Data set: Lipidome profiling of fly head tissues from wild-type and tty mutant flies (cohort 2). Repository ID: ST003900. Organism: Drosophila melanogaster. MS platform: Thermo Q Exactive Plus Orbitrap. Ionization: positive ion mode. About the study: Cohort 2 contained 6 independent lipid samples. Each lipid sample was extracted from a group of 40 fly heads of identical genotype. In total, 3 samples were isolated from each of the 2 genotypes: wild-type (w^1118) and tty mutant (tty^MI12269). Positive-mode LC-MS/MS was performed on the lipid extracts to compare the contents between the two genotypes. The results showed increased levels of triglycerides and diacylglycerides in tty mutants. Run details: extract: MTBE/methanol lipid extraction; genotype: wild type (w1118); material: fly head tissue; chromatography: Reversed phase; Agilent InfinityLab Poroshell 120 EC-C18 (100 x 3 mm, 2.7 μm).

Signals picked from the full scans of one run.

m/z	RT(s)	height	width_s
427.378	775	4.3e5	12
494.389	776	3.2e5	9
805.544	776	1.4e5	11
826.498	776	1.3e5	16
699.504	776	1.0e6	10
444.404	776	4.3e5	12
732.454	776	4.2e5	11
708.537	776	3.8e5	9
453.393	776	3.3e5	11
746.613	776	2.2e5	10
819.511	776	1.5e5	11
768.493	777	6.9e5	13
718.582	777	5.0e5	7
792.574	777	4.0e5	13
740.564	777	3.9e5	6
686.556	777	3.0e5	9
731.998	777	1.8e5	10
540.498	777	1.8e5	11
584.560	777	1.6e5	7
726.548	777	1.6e5	6
656.908	777	1.4e5	7
605.541	777	1.3e5	11
488.430	778	5.5e5	11
650.475	778	1.8e5	13
377.320	778	1.7e5	17
775.595	778	1.6e5	11
571.512	778	1.5e5	11
757.005	778	1.2e5	6
700.490	778	4.6e5	13
884.605	778	2.9e5	9
648.515	779	5.5e5	12
641.501	779	4.8e5	9
540.525	779	4.2e5	10
662.520	779	3.9e5	7
776.461	779	3.9e5	9
703.475	779	2.6e5	9
783.472	779	2.4e5	11
863.627	779	2.2e5	5
687.558	779	1.6e5	11
697.467	779	1.5e5	8
